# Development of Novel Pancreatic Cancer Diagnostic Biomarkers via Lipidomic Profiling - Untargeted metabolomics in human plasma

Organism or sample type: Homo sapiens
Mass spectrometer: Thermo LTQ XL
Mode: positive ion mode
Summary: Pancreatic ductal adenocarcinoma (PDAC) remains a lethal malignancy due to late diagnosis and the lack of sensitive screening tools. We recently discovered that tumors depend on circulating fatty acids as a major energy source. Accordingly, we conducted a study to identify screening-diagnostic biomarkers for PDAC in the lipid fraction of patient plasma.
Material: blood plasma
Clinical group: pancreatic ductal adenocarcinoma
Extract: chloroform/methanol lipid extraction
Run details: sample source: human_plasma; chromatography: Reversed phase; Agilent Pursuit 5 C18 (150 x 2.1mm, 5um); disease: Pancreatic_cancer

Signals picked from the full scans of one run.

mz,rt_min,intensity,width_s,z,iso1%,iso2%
685.550,13.81,2.7e5,12,-,-,-
369.350,13.87,4.1e5,47,-,-,-
287.312,13.96,2.4e5,4,-,-,-
645.555,13.97,3.2e5,14,-,-,-
135.101,13.97,2.7e5,8,-,-,-
282.174,14.01,2.4e5,23,-,-,-
135.101,14.11,2.3e5,5,-,-,-
550.589,14.23,3.1e5,10,-,-,-
533.524,14.24,9.5e5,15,1,38,-
410.470,14.24,2.7e5,16,-,-,-
115.014,14.37,4.1e5,410,-,-,-
157.061,14.47,3.5e5,274,-,-,-
413.265,14.47,2.0e5,2,-,-,-
353.264,14.50,2.3e5,25,-,-,-
195.035,14.52,2.1e5,12,-,-,-
309.202,14.63,2.3e5,16,-,-,-
282.174,14.63,2.5e5,33,-,-,-
195.035,14.90,2.1e5,11,-,-,-
369.350,15.22,6.5e5,51,-,-,-
666.615,15.55,3.0e5,63,-,-,-
671.571,15.59,4.3e5,76,-,-,-
282.174,15.68,2.4e5,90,-,-,-
185.092,15.97,1.2e6,407,-,-,-
143.045,15.97,8.8e5,410,-,-,-
157.061,15.97,3.8e5,129,-,-,-
100.998,16.03,3.4e5,394,-,-,-
260.192,16.45,2.0e5,8,-,-,-
260.192,16.68,2.1e5,12,-,-,-
309.202,16.76,1.9e5,13,-,-,-
260.192,16.90,2.2e5,4,-,-,-
209.051,17.23,6.7e5,556,-,-,-
438.501,17.26,5.2e5,21,-,-,-
195.035,17.29,5.3e5,20,-,-,-
522.595,17.29,3.3e5,32,-,-,-
226.950,17.57,4.4e6,17,-,-,-
158.963,17.57,3.4e6,17,-,-,-
83.046,17.57,3.4e6,15,-,-,-
90.976,17.57,2.8e6,16,-,-,-
157.082,17.57,1.1e6,40,-,-,-
294.937,17.57,9.5e5,16,-,-,-
171.098,17.57,3.9e5,301,-,-,-
362.924,17.58,7.7e5,15,-,-,-
430.911,17.58,4.2e5,6,-,-,-
220.933,17.69,4.7e5,4,-,-,-
152.946,17.75,6.2e5,4,-,-,-
205.074,17.79,1.8e7,7,1,8,-
145.016,17.79,1.5e7,7,-,-,-
189.096,17.79,1.0e7,6,1,11,15
191.022,17.79,3.3e6,6,-,-,-
274.974,17.79,1.6e6,6,-,-,-
258.996,17.79,9.9e5,2,-,-,-
129.039,17.80,2.3e6,6,-,-,-
161.065,17.80,2.1e6,5,-,-,-
177.042,17.80,1.8e6,5,-,-,-
163.027,17.80,9.3e5,4,-,-,-
116.985,17.80,8.0e5,4,-,-,-
84.959,17.80,7.4e5,3,-,-,-
152.946,17.88,4.4e5,29,-,-,-
221.046,17.89,3.7e5,4,-,-,-
185.116,18.03,3.0e5,4,-,-,-
121.121,18.09,2.8e7,44,-,-,-
121.121,18.38,3.3e7,7,-,-,-
152.946,18.45,3.0e5,5,-,-,-
199.168,18.50,3.8e5,93,-,-,-
152.946,18.63,3.1e5,3,-,-,-
121.121,18.81,3.3e7,31,-,-,-
152.946,19.02,3.1e5,7,-,-,-
152.946,19.22,3.3e5,12,-,-,-
152.946,19.41,3.4e5,9,-,-,-
152.946,19.69,3.3e5,7,-,-,-
152.946,19.86,3.4e5,5,-,-,-
